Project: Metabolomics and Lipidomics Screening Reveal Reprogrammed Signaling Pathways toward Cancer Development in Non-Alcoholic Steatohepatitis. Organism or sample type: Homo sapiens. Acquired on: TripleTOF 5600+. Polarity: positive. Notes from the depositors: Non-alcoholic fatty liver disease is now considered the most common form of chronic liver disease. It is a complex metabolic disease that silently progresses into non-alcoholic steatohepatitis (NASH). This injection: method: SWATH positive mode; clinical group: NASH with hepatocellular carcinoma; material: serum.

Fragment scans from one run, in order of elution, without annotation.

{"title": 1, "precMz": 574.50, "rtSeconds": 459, "peak_list": [[570.3401, 100], [558.2506, 85], [564.3300, 65], [569.2641, 62], [556.3472, 59], [572.3359, 59], [561.3033, 58], [557.2551, 56], [554.3206, 50], [552.3249, 46], [568.3168, 45], [571.2517, 45], [557.3359, 41], [553.2365, 39]]}

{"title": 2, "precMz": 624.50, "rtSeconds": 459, "peak_list": [[612.3185, 100], [610.1870, 92], [622.3590, 76], [610.3438, 66], [605.3339, 64], [611.1881, 58], [355.0688, 55], [614.3583, 46], [613.3158, 42], [612.1870, 38], [606.3468, 31], [608.3414, 31], [586.3574, 28], [602.3608, 28]]}

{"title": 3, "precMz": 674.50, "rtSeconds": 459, "peak_list": [[652.3661, 100], [666.3765, 82], [667.4052, 81], [654.3364, 69], [657.2620, 69], [658.3300, 64], [671.3207, 64], [649.3576, 58], [668.3514, 57], [653.3715, 54], [670.3666, 48], [663.3825, 46], [672.3568, 45], [659.2791, 41]]}

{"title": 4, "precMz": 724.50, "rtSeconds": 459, "peak_list": [[707.4066, 100], [708.4128, 51], [721.3760, 31], [685.4260, 31], [709.4146, 29], [715.3858, 23], [715.8907, 22], [715.6429, 20], [711.3963, 18], [701.2876, 18], [705.3876, 17], [722.3890, 16], [712.3849, 16], [710.4180, 15]]}

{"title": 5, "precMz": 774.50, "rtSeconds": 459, "peak_list": [[767.4270, 100], [753.4043, 78], [765.4172, 78], [768.4280, 72], [751.4431, 40], [727.4451, 36], [766.4072, 32], [755.4150, 29], [754.4109, 27], [750.4354, 26], [763.4239, 26], [743.4481, 22], [769.4268, 21], [758.4444, 20]]}

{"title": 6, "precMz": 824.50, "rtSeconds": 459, "peak_list": [[818.4778, 100], [808.4904, 84], [809.4866, 62], [820.4778, 56], [819.4772, 47], [816.4666, 43], [810.4913, 43], [814.3969, 35], [817.4532, 33], [753.4717, 29], [821.4963, 27], [805.3314, 22], [289.9282, 22], [817.3100, 21]]}

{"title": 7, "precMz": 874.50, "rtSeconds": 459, "peak_list": [[860.4908, 100], [861.4924, 53], [854.4970, 32], [864.4612, 28], [862.4921, 27], [838.5097, 18], [855.4973, 16], [852.4895, 13], [274.0937, 12], [865.4768, 12], [850.4790, 11], [851.4778, 10], [859.9410, 8], [839.5173, 8]]}

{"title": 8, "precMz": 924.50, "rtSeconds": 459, "peak_list": [[906.5279, 100], [908.4842, 80], [905.5468, 62], [909.4978, 60], [904.4565, 58], [921.5543, 49], [903.4825, 41], [907.4818, 38], [915.4287, 36], [920.5181, 35], [910.4783, 35], [902.4979, 30], [912.5264, 29], [915.5161, 29]]}

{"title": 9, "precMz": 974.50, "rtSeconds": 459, "peak_list": [[953.8507, 100], [954.1865, 94], [954.5181, 71], [971.5597, 67], [953.5233, 67], [967.5190, 56], [967.8608, 48], [967.1851, 44], [972.5441, 43], [968.1859, 38], [954.8510, 37], [966.5034, 33], [961.1801, 27], [961.5120, 26]]}

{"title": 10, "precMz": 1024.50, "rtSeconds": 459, "peak_list": [[1005.5427, 100], [1003.5507, 79], [1006.5516, 61], [1004.5821, 23], [1007.5630, 22], [1004.5226, 20], [1019.5598, 19], [1017.5616, 15], [1002.5310, 14], [1013.5920, 13], [993.8151, 13], [1001.5775, 13], [1020.5422, 12], [1007.1578, 11]]}

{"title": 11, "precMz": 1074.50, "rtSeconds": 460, "peak_list": [[1071.6385, 100], [1072.6162, 85], [869.3302, 81], [740.2875, 77], [1058.5946, 64], [1057.6403, 64], [1056.5951, 55], [1053.5220, 50], [289.9274, 44], [1051.8588, 43], [1061.6368, 40], [1068.6587, 37], [741.2946, 36], [1050.4802, 33]]}

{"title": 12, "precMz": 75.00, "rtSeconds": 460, "peak_list": [[59.0484, 100], [69.0418, 36], [61.0361, 21], [53.0375, 10], [53.0013, 9], [60.0449, 7], [56.0474, 7], [60.0791, 7], [73.0645, 7], [55.0531, 6], [72.0774, 5], [68.0510, 5], [51.0213, 4], [65.0356, 4]]}

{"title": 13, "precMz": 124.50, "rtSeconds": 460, "peak_list": [[118.0850, 100], [58.0641, 56], [73.0637, 34], [59.0486, 33], [77.0361, 30], [106.0633, 23], [79.0529, 22], [65.0368, 20], [59.0710, 16], [72.0787, 16], [55.0532, 14], [91.0528, 13], [114.0659, 12], [107.0696, 11]]}

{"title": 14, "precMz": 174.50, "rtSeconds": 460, "peak_list": [[162.1110, 100], [149.0242, 57], [73.0634, 56], [163.0395, 56], [135.0458, 53], [135.1018, 50], [157.0929, 42], [159.0867, 38], [163.1289, 35], [59.0493, 30], [134.0595, 29], [77.0389, 28], [115.0519, 26], [89.0588, 25]]}

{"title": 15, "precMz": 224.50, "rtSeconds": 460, "peak_list": [[216.1584, 100], [100.0747, 76], [134.0600, 49], [205.1575, 38], [149.0228, 32], [217.1613, 20], [160.0936, 12], [215.1247, 11], [206.1622, 10], [188.0705, 9], [220.1821, 9], [91.0534, 8], [93.0688, 8], [161.0958, 8]]}

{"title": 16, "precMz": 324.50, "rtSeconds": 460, "peak_list": [[289.1214, 100], [301.1462, 92], [197.9254, 68], [133.0846, 65], [309.1703, 62], [273.9509, 55], [321.2035, 49], [305.1325, 48], [89.0576, 47], [314.2152, 47], [239.1418, 45], [317.1220, 45], [217.1013, 45], [86.0581, 44]]}

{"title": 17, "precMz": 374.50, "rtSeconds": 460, "peak_list": [[371.2260, 100], [149.0229, 54], [355.0697, 46], [133.0845, 39], [266.9997, 37], [371.1091, 35], [86.0587, 33], [366.2488, 28], [356.0711, 25], [177.1114, 21], [365.1580, 21], [89.0585, 20], [372.2257, 18], [221.1353, 18]]}

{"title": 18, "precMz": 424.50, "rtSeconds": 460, "peak_list": [[415.2531, 100], [133.0850, 55], [416.2581, 51], [177.1117, 34], [89.0587, 31], [417.2594, 14], [221.1373, 13], [371.2259, 12], [327.2001, 9], [419.7574, 8], [309.1911, 8], [409.1817, 7], [265.1623, 7], [411.2250, 6]]}

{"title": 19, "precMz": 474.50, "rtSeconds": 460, "peak_list": [[453.2083, 100], [455.2368, 38], [454.2149, 36], [456.2480, 12], [472.2772, 11], [467.1901, 9], [341.0164, 4], [459.2976, 3], [469.2009, 3], [133.0838, 3], [460.3004, 3], [445.1219, 3], [429.0884, 3], [457.2443, 3]]}

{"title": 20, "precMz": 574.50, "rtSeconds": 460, "peak_list": [[560.3262, 100], [557.2622, 86], [561.3120, 80], [569.2650, 70], [570.3652, 66], [571.2665, 66], [558.2580, 52], [564.3137, 45], [550.2693, 44], [556.3354, 44], [572.3405, 40], [562.3094, 39], [550.7755, 38], [552.3238, 35]]}

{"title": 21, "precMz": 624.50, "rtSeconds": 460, "peak_list": [[612.3112, 100], [610.3447, 94], [610.1766, 84], [605.3344, 68], [622.3621, 61], [611.1804, 60], [613.3148, 52], [355.0681, 52], [620.3457, 41], [602.3473, 39], [614.3452, 38], [612.1806, 37], [606.3437, 32], [608.3514, 28]]}

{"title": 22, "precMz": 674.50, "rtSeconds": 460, "peak_list": [[667.4077, 100], [666.3796, 99], [668.3774, 88], [652.3495, 72], [657.2820, 54], [671.3443, 54], [656.3505, 46], [654.3358, 43], [649.3573, 43], [653.3882, 42], [658.3287, 40], [659.2808, 36], [663.3836, 35], [651.3644, 34]]}

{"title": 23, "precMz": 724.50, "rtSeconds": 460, "peak_list": [[707.4154, 100], [685.4277, 54], [708.4053, 53], [709.4166, 31], [715.8909, 26], [715.3828, 25], [721.3912, 21], [715.6456, 21], [686.4260, 20], [711.4188, 17], [705.3950, 17], [697.4279, 15], [712.4205, 14], [710.4185, 13]]}

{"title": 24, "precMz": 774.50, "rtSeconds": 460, "peak_list": [[753.4038, 100], [767.4322, 83], [765.4006, 80], [766.4105, 47], [751.4302, 46], [754.4027, 46], [768.4244, 43], [757.4523, 32], [764.4474, 25], [763.4377, 25], [755.4033, 24], [750.4351, 20], [760.4023, 19], [769.4334, 19]]}

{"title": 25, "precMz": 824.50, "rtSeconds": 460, "peak_list": [[818.4768, 100], [808.4963, 69], [819.4836, 66], [809.5037, 46], [807.4449, 33], [816.4688, 33], [812.4568, 31], [820.4907, 29], [810.4928, 26], [817.4658, 25], [802.3951, 23], [796.4990, 22], [806.4581, 21], [803.5046, 21]]}

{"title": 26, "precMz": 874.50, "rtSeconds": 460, "peak_list": [[860.4862, 100], [861.4957, 54], [854.4959, 44], [838.5095, 35], [864.4677, 29], [839.5070, 27], [859.9425, 16], [862.5026, 15], [865.4573, 13], [855.5026, 12], [274.0899, 11], [853.5317, 11], [850.4741, 11], [852.5337, 10]]}

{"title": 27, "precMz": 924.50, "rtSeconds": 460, "peak_list": [[908.4976, 100], [905.5258, 82], [906.5459, 65], [904.4490, 57], [907.4713, 57], [909.4951, 52], [910.4609, 49], [917.5276, 46], [922.4935, 42], [920.4709, 41], [918.4836, 41], [907.5444, 37], [914.4397, 32], [911.5127, 31]]}

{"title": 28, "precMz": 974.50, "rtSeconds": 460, "peak_list": [[953.8552, 100], [954.1909, 84], [953.5226, 80], [971.5582, 80], [967.5310, 52], [954.5220, 47], [972.5496, 45], [967.8563, 44], [961.5156, 41], [968.1931, 35], [967.1851, 34], [954.8580, 32], [966.5062, 26], [961.1824, 25]]}

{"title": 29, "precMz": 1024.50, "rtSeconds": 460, "peak_list": [[1005.5428, 100], [1003.5728, 83], [1006.5496, 59], [1007.5447, 32], [1004.5347, 31], [1020.5692, 20], [1019.5519, 19], [1004.6021, 19], [1001.5844, 18], [1008.5372, 17], [1018.5576, 16], [1017.5547, 15], [986.5259, 13], [1022.5171, 13]]}

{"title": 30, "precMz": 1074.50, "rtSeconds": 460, "peak_list": [[869.3268, 100], [1054.6093, 93], [926.3442, 81], [740.2906, 78], [1070.4891, 72], [1052.1899, 69], [1064.5033, 62], [1072.6046, 60], [1056.6237, 60], [1057.6204, 60], [289.9311, 58], [1060.5022, 57], [1061.6313, 52], [1052.8517, 52]]}

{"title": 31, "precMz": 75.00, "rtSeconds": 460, "peak_list": [[59.0492, 100], [69.0425, 25], [61.0376, 18], [52.9997, 13], [73.0625, 12], [60.0432, 9], [72.0797, 7], [60.0787, 7], [63.9966, 6], [55.0525, 6], [57.0528, 3], [58.0285, 3], [56.0545, 3], [51.0203, 2]]}

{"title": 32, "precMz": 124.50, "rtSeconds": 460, "peak_list": [[118.0847, 100], [58.0649, 60], [73.0643, 42], [59.0494, 38], [79.0549, 27], [77.0380, 22], [106.0661, 22], [91.0538, 17], [59.0728, 16], [65.0374, 15], [121.0272, 14], [72.0800, 14], [81.0691, 13], [55.0544, 12]]}

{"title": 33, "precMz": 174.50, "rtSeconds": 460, "peak_list": [[162.1122, 100], [149.0210, 98], [157.0922, 48], [163.0391, 46], [135.0441, 45], [73.0634, 45], [135.1025, 40], [120.0817, 26], [152.1431, 25], [160.0996, 25], [91.0513, 24], [133.0621, 24], [170.0956, 23], [107.0816, 23]]}

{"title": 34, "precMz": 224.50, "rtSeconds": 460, "peak_list": [[216.1608, 100], [100.0757, 91], [134.0601, 49], [205.1601, 40], [149.0257, 23], [217.1641, 18], [220.1846, 16], [160.0950, 14], [93.0680, 11], [159.0665, 10], [188.0705, 9], [177.1275, 9], [217.1095, 8], [133.1018, 8]]}

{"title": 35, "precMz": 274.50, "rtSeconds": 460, "peak_list": [[149.0237, 100], [150.0275, 11], [205.0863, 11], [133.0872, 3], [270.2769, 3], [233.1013, 3], [221.1357, 3], [121.0293, 3], [201.0444, 3], [239.1548, 3], [261.1307, 3], [265.1309, 2], [156.0431, 2], [57.0704, 2]]}

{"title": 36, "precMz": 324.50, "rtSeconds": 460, "peak_list": [[289.1170, 100], [283.1742, 81], [301.1377, 79], [305.1505, 65], [133.0845, 58], [217.0944, 52], [303.1388, 50], [273.9513, 49], [297.1857, 44], [261.1527, 42], [199.1647, 42], [221.1272, 42], [321.1274, 41], [112.8924, 40]]}

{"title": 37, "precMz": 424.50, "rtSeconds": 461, "peak_list": [[415.2554, 100], [133.0860, 58], [416.2623, 51], [177.1127, 34], [89.0599, 30], [417.2616, 16], [221.1404, 12], [371.2288, 12], [419.7613, 9], [265.1674, 9], [409.1867, 8], [327.2035, 8], [309.1944, 7], [411.2281, 6]]}

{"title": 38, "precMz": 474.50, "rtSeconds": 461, "peak_list": [[453.2096, 100], [455.2411, 38], [454.2155, 34], [472.2759, 15], [456.2530, 10], [467.1921, 9], [445.1229, 5], [459.2928, 4], [341.0164, 4], [460.3005, 4], [451.2155, 3], [429.0893, 3], [133.0854, 3], [469.2141, 3]]}

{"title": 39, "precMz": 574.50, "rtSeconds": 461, "peak_list": [[560.3255, 100], [561.3218, 66], [571.2637, 54], [570.3598, 46], [543.3015, 45], [558.2788, 32], [565.2822, 30], [562.3099, 26], [556.3411, 26], [550.7686, 26], [572.3368, 23], [555.3171, 22], [553.2166, 20], [544.3090, 19]]}

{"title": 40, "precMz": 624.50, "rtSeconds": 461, "peak_list": [[610.1834, 100], [622.3560, 99], [610.3524, 98], [612.3220, 85], [611.1811, 71], [605.3354, 66], [613.3128, 47], [614.3331, 46], [355.0703, 45], [588.3751, 42], [611.3539, 39], [620.3496, 38], [612.1834, 37], [606.3353, 34]]}

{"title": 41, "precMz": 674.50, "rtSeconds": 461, "peak_list": [[666.3834, 100], [667.4067, 75], [668.3777, 70], [671.3467, 70], [654.3565, 68], [652.3719, 66], [659.3098, 60], [657.2816, 51], [653.3905, 48], [663.3922, 47], [649.3736, 43], [657.3433, 41], [656.3481, 36], [672.3415, 35]]}

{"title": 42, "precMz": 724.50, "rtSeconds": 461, "peak_list": [[707.4147, 100], [685.4301, 57], [708.4113, 40], [686.4325, 31], [709.4161, 30], [715.8941, 29], [710.4171, 25], [721.3934, 23], [715.3950, 23], [697.4366, 20], [712.3947, 20], [722.4025, 19], [713.3843, 19], [711.4222, 19]]}

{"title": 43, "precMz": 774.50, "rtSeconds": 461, "peak_list": [[753.3951, 100], [767.4230, 81], [765.3965, 74], [766.4052, 53], [751.4120, 48], [754.4016, 43], [752.4408, 27], [768.4340, 26], [757.4496, 22], [758.4399, 20], [770.4165, 18], [760.2196, 18], [756.3936, 18], [764.4430, 16]]}

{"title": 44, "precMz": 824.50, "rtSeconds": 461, "peak_list": [[818.4729, 100], [808.4897, 73], [819.4819, 60], [820.4901, 35], [809.4943, 33], [816.4708, 33], [810.4799, 27], [796.5028, 23], [806.4708, 22], [811.4844, 19], [817.4385, 18], [289.9273, 17], [804.4594, 16], [815.3582, 15]]}

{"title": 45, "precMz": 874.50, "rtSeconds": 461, "peak_list": [[860.4877, 100], [861.4886, 59], [838.5022, 57], [864.4698, 47], [854.4956, 46], [862.4882, 34], [839.5056, 31], [855.4990, 23], [874.4983, 16], [274.0889, 16], [851.4639, 15], [863.5008, 15], [859.9410, 15], [865.4670, 14]]}

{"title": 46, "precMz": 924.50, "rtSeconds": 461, "peak_list": [[906.4998, 100], [908.4955, 66], [909.4814, 66], [904.4454, 58], [919.5422, 47], [911.4882, 45], [905.5353, 43], [900.9500, 38], [907.4897, 36], [908.2269, 35], [910.4862, 33], [904.5145, 32], [914.4460, 28], [901.5287, 28]]}

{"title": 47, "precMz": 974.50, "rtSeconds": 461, "peak_list": [[954.1884, 100], [971.5600, 99], [953.8548, 94], [953.5202, 86], [972.5551, 61], [967.5283, 59], [954.5185, 54], [967.2012, 43], [961.5195, 43], [967.8625, 37], [954.8522, 32], [966.5052, 26], [961.1827, 24], [968.1974, 24]]}

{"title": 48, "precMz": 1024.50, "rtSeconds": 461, "peak_list": [[1003.5673, 100], [1005.5420, 93], [1006.5383, 53], [1004.5558, 45], [1001.5645, 35], [1018.5714, 17], [1015.6021, 17], [1009.5339, 16], [1008.5663, 15], [1007.5629, 14], [1014.4927, 14], [1019.5126, 13], [999.1531, 13], [1021.5581, 11]]}

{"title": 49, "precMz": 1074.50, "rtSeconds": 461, "peak_list": [[1057.6147, 100], [869.3215, 92], [1061.6432, 78], [740.2958, 77], [1072.5884, 72], [1070.6168, 54], [1056.6018, 54], [926.3479, 46], [1051.5553, 38], [870.3246, 37], [852.3328, 37], [1071.5906, 35], [1056.3893, 35], [741.2934, 32]]}

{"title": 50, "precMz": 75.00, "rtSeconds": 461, "peak_list": [[59.0484, 100], [69.0435, 19], [60.0455, 19], [61.0391, 14], [56.0486, 13], [53.0013, 12], [53.0381, 10], [55.0602, 8], [72.0780, 7], [51.0211, 7], [58.0646, 5], [56.9658, 5], [63.0248, 4], [58.0290, 4]]}

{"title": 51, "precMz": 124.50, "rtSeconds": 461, "peak_list": [[118.0855, 100], [58.0640, 43], [59.0482, 31], [73.0648, 31], [106.0665, 21], [77.0376, 20], [70.0646, 15], [59.0714, 15], [67.0539, 13], [79.0536, 12], [121.0296, 11], [114.0660, 11], [120.0816, 11], [65.0378, 11]]}

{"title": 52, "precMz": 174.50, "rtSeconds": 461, "peak_list": [[162.1136, 100], [149.0243, 79], [163.0374, 57], [59.0483, 51], [73.0662, 48], [135.0439, 44], [107.0837, 42], [130.0756, 32], [158.0976, 27], [156.0798, 27], [157.0894, 26], [131.9305, 23], [105.0372, 22], [155.0520, 22]]}

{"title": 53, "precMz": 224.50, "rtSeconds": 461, "peak_list": [[216.1592, 100], [100.0751, 95], [134.0590, 48], [205.1582, 43], [149.0231, 27], [220.1781, 13], [217.1635, 12], [159.0642, 12], [160.0963, 11], [165.0550, 10], [101.0796, 9], [207.0298, 9], [188.0701, 8], [218.1164, 8]]}

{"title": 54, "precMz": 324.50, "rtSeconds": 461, "peak_list": [[289.1222, 100], [305.1352, 79], [133.0882, 65], [303.1282, 64], [302.1513, 62], [311.1830, 56], [321.1407, 55], [176.1059, 55], [307.1598, 50], [199.1698, 49], [239.1304, 49], [313.1358, 45], [301.1389, 44], [261.1579, 44]]}

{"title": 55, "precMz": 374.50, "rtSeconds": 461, "peak_list": [[355.0672, 100], [149.0231, 86], [267.0003, 84], [371.2254, 79], [371.1002, 40], [133.0850, 38], [372.2277, 37], [356.0689, 36], [357.0649, 28], [86.0594, 28], [120.0813, 27], [177.1114, 26], [365.1588, 24], [367.2136, 23]]}

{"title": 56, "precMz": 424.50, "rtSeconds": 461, "peak_list": [[415.2551, 100], [133.0862, 55], [416.2605, 45], [177.1125, 30], [89.0592, 28], [417.2586, 12], [221.1376, 10], [371.2279, 10], [327.2014, 8], [419.7587, 8], [265.1632, 7], [420.2601, 6], [134.0892, 6], [409.1832, 5]]}

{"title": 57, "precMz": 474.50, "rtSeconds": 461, "peak_list": [[453.2101, 100], [455.2419, 41], [454.2162, 37], [472.2785, 13], [456.2548, 12], [467.1919, 8], [341.0183, 4], [445.1227, 4], [457.2451, 4], [459.2971, 3], [133.0855, 3], [469.2144, 3], [460.2963, 3], [451.2201, 3]]}

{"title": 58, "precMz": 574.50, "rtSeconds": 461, "peak_list": [[560.3254, 100], [543.3022, 49], [561.3220, 44], [571.2713, 35], [557.2454, 31], [565.2773, 31], [570.3572, 25], [572.3406, 23], [556.3426, 18], [562.3288, 17], [558.2506, 16], [544.2977, 15], [566.2905, 14], [564.3160, 13]]}

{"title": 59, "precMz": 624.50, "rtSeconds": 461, "peak_list": [[610.3580, 100], [612.3179, 71], [605.3365, 70], [610.1776, 56], [611.1891, 51], [622.3627, 50], [355.0674, 48], [608.3505, 42], [611.3517, 36], [612.1841, 35], [614.3503, 35], [620.3440, 33], [613.3157, 31], [606.3438, 30]]}

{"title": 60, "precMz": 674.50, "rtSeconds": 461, "peak_list": [[666.3800, 100], [663.3689, 61], [667.4025, 61], [657.2921, 56], [654.3469, 50], [649.3721, 48], [668.3599, 43], [653.3832, 38], [652.3757, 33], [650.3907, 32], [671.3607, 30], [664.3729, 29], [651.3525, 29], [672.3730, 27]]}

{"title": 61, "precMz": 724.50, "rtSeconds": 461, "peak_list": [[707.4130, 100], [708.4133, 51], [685.4319, 42], [709.4183, 40], [721.3920, 33], [715.3878, 27], [686.4310, 20], [715.6469, 20], [715.8912, 17], [710.4285, 17], [716.1492, 16], [711.4337, 16], [697.4262, 16], [722.3896, 15]]}

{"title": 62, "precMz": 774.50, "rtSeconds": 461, "peak_list": [[753.3923, 100], [765.3944, 84], [767.4182, 73], [768.4259, 43], [766.4037, 40], [751.4218, 37], [763.4257, 37], [755.4142, 35], [754.4055, 31], [757.4372, 30], [752.4573, 26], [750.4320, 23], [760.4047, 22], [770.4185, 16]]}

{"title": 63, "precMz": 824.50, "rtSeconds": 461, "peak_list": [[818.4760, 100], [808.4883, 54], [819.4738, 51], [809.4912, 42], [810.4783, 34], [820.4919, 33], [796.4936, 26], [816.4728, 23], [817.4578, 22], [812.4280, 21], [289.9272, 17], [822.4918, 16], [811.4501, 15], [821.4471, 13]]}

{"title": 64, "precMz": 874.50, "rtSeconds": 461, "peak_list": [[860.4922, 100], [861.4962, 64], [854.5073, 42], [864.4761, 35], [838.5097, 35], [862.4963, 24], [855.5168, 21], [865.4799, 19], [839.5087, 19], [859.9507, 17], [852.5020, 17], [863.5089, 16], [874.5079, 15], [850.4920, 13]]}

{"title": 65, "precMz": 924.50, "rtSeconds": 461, "peak_list": [[908.4812, 100], [906.5034, 69], [903.5325, 44], [908.2089, 40], [910.5005, 39], [919.5457, 37], [905.5408, 33], [907.5026, 31], [909.4833, 31], [905.4807, 31], [920.1825, 27], [861.5121, 27], [914.5059, 22], [914.1849, 21]]}

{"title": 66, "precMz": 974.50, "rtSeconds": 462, "peak_list": [[954.1876, 100], [953.8569, 96], [971.5637, 79], [953.5130, 69], [954.5244, 65], [961.5153, 55], [972.5482, 54], [967.5284, 45], [967.1830, 38], [949.5694, 32], [967.8622, 31], [968.1898, 28], [961.1857, 25], [950.5786, 24]]}

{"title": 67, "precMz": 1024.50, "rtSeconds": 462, "peak_list": [[1005.5423, 100], [1003.5482, 71], [1006.5574, 61], [1007.5591, 34], [1019.5691, 32], [1021.5465, 25], [1017.5719, 23], [1001.1810, 22], [1020.5449, 21], [1001.5947, 20], [1004.5740, 18], [1018.5107, 17], [1006.0874, 17], [1016.5981, 17]]}

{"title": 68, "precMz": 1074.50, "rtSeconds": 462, "peak_list": [[869.3229, 100], [1072.5750, 87], [870.3332, 54], [1071.6147, 54], [1052.4980, 52], [740.2828, 44], [1057.5941, 42], [1071.2693, 41], [1064.5321, 39], [1056.5824, 38], [1058.6154, 38], [741.2883, 37], [289.9248, 36], [1055.6968, 33]]}

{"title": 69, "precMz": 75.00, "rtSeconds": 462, "peak_list": [[59.0497, 100], [69.0433, 22], [61.0372, 16], [53.0001, 12], [60.0479, 10], [55.0537, 9], [72.0789, 5], [53.0336, 5], [72.0432, 4], [51.0236, 4], [63.0148, 4], [60.0785, 4], [70.0644, 4], [68.0476, 3]]}

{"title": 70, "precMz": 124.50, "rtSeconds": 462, "peak_list": [[118.0841, 100], [58.0649, 79], [59.0484, 49], [73.0647, 29], [65.0380, 28], [106.0633, 26], [79.0526, 21], [72.0794, 21], [77.0372, 21], [108.0774, 20], [70.0644, 17], [59.0719, 14], [107.0678, 13], [91.0524, 13]]}

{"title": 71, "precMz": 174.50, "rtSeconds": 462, "peak_list": [[162.1129, 100], [149.0237, 60], [135.0446, 54], [163.0412, 48], [73.0660, 38], [59.0492, 35], [133.0683, 33], [161.1062, 27], [105.0713, 27], [77.0397, 26], [163.1180, 22], [165.1270, 22], [107.0859, 21], [157.0936, 20]]}

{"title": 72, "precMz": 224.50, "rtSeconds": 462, "peak_list": [[216.1602, 100], [100.0763, 80], [134.0605, 39], [205.1589, 38], [149.0233, 32], [217.1627, 23], [188.0724, 16], [215.1267, 13], [160.0978, 12], [220.1792, 12], [159.0666, 10], [161.0945, 10], [206.1622, 10], [91.0548, 9]]}

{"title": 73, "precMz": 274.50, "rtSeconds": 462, "peak_list": [[149.0242, 100], [150.0274, 16], [205.0876, 12], [133.0897, 4], [267.1797, 3], [221.1319, 2], [57.0703, 2], [270.2808, 2], [265.1659, 2], [121.0276, 2]]}

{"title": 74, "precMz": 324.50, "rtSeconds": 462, "peak_list": [[305.1521, 100], [301.1410, 89], [303.1451, 88], [289.1215, 85], [283.1707, 69], [133.0851, 66], [304.1254, 54], [321.1381, 54], [217.0948, 48], [177.1137, 48], [319.1281, 47], [89.0582, 45], [307.1544, 44], [199.1700, 44]]}

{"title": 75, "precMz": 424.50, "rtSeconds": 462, "peak_list": [[415.2514, 100], [133.0849, 55], [416.2565, 51], [177.1111, 27], [89.0587, 21], [417.2572, 11], [221.1365, 11], [371.2274, 8], [327.2011, 8], [419.7531, 8], [409.1841, 7], [265.1631, 7], [411.2205, 7], [420.2543, 7]]}

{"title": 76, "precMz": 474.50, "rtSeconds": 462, "peak_list": [[453.2082, 100], [455.2428, 41], [454.2120, 35], [472.2734, 14], [456.2492, 14], [467.1858, 9], [457.2521, 6], [445.1208, 6], [341.0179, 5], [429.0889, 4], [446.1211, 4], [459.2887, 3], [133.0843, 3], [469.2096, 3]]}

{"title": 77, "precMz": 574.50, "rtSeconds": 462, "peak_list": [[560.3242, 100], [543.3036, 50], [561.3280, 38], [565.2819, 32], [557.2523, 30], [571.2682, 25], [570.3622, 20], [562.3139, 19], [555.3084, 15], [572.3478, 15], [544.3087, 15], [564.3161, 14], [557.3259, 14], [556.3491, 12]]}

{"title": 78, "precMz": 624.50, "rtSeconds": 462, "peak_list": [[603.7988, 100], [604.2943, 98], [610.3553, 90], [612.3128, 84], [610.1855, 75], [605.3356, 66], [611.3559, 63], [611.1890, 57], [622.3684, 56], [355.0697, 55], [615.2843, 44], [574.2932, 42], [602.3508, 34], [620.3475, 32]]}

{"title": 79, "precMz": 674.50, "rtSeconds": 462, "peak_list": [[666.3776, 100], [667.4012, 83], [652.3536, 71], [657.2797, 58], [649.3583, 54], [668.3593, 51], [671.3655, 48], [663.3788, 44], [653.3845, 43], [664.3787, 39], [656.3475, 36], [654.3276, 34], [668.4141, 33], [654.3742, 30]]}

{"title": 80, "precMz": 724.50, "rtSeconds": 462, "peak_list": [[707.4085, 100], [708.4088, 47], [685.4249, 37], [709.4241, 35], [721.3843, 26], [715.8892, 24], [705.4010, 18], [686.4335, 18], [710.4248, 17], [715.3848, 17], [715.6387, 16], [712.4175, 15], [701.2982, 15], [703.3040, 15]]}

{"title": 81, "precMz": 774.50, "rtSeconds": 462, "peak_list": [[753.3997, 100], [767.4193, 77], [765.3931, 74], [754.4112, 44], [751.4174, 35], [768.4190, 33], [763.4162, 29], [766.4086, 26], [758.2227, 26], [770.4160, 22], [752.4419, 22], [764.4543, 21], [762.4238, 21], [757.4328, 20]]}

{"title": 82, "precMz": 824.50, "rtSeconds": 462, "peak_list": [[818.4813, 100], [808.4847, 60], [819.4838, 41], [809.5038, 36], [820.4810, 34], [796.4995, 27], [816.4693, 26], [821.4940, 20], [810.4827, 19], [804.4711, 18], [811.4485, 14], [794.4844, 12], [806.4410, 12], [817.4676, 12]]}

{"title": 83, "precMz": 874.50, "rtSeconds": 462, "peak_list": [[860.4895, 100], [838.5068, 52], [861.4833, 52], [864.4764, 41], [854.5040, 40], [862.4879, 25], [855.5092, 22], [839.5107, 21], [852.5167, 17], [863.5141, 14], [274.0948, 13], [859.9528, 12], [850.4943, 11], [874.5046, 11]]}

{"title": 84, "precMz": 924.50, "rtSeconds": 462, "peak_list": [[908.4993, 100], [906.4860, 46], [920.5063, 41], [905.5612, 40], [922.5114, 39], [921.5588, 35], [913.4269, 35], [911.5082, 32], [909.4558, 31], [903.4312, 28], [905.4600, 26], [916.4319, 26], [896.6932, 24], [907.5571, 24]]}

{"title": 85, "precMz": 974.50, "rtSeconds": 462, "peak_list": [[953.8463, 100], [971.5549, 98], [954.1832, 81], [972.5470, 61], [954.5182, 60], [953.5106, 55], [961.5067, 43], [967.5203, 42], [967.1843, 40], [967.8511, 39], [954.8510, 28], [968.5178, 27], [961.1726, 27], [966.8323, 25]]}

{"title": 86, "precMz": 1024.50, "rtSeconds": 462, "peak_list": [[1005.5414, 100], [1003.5472, 94], [1006.5340, 58], [1020.5284, 44], [1004.5814, 37], [1019.5559, 33], [1015.5028, 25], [1001.5505, 25], [1017.5409, 22], [1016.5452, 20], [1004.4969, 19], [1002.5547, 17], [1017.1010, 16], [1022.5206, 16]]}

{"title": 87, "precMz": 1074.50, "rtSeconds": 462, "peak_list": [[1056.6113, 100], [740.2966, 92], [1072.6060, 84], [1061.6501, 82], [869.3307, 80], [1060.6556, 75], [1060.4833, 49], [1071.6609, 48], [289.9301, 45], [1070.3081, 43], [1057.5768, 41], [870.3401, 40], [1065.4966, 38], [1059.0581, 38]]}

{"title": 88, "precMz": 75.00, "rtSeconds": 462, "peak_list": [[59.0506, 100], [69.0449, 22], [61.0391, 16], [60.0490, 14], [55.0547, 9], [53.0025, 9], [53.0386, 6], [70.0644, 6], [60.0806, 5], [72.0828, 5], [58.0650, 5], [51.0245, 3], [73.0664, 3], [68.0510, 3]]}

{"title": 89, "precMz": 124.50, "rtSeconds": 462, "peak_list": [[118.0867, 100], [58.0661, 63], [73.0657, 32], [59.0493, 30], [65.0390, 23], [77.0382, 19], [106.0667, 18], [70.0644, 17], [59.0733, 17], [121.0304, 16], [91.0548, 16], [79.0542, 15], [120.0838, 13], [72.0820, 12]]}

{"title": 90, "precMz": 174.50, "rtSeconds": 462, "peak_list": [[162.1134, 100], [149.0222, 94], [135.0448, 60], [73.0636, 58], [163.0408, 52], [161.0982, 35], [121.0929, 33], [59.0483, 33], [131.0867, 29], [130.0736, 29], [91.0557, 29], [84.9594, 28], [149.1178, 27], [133.0637, 26]]}

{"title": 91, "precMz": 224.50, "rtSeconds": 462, "peak_list": [[100.0741, 100], [216.1581, 94], [149.0208, 45], [134.0581, 42], [205.1544, 34], [160.0869, 19], [217.1574, 15], [159.0634, 13], [91.0536, 12], [77.0368, 12], [93.0685, 12], [188.0712, 11], [135.0569, 10], [220.1770, 10]]}
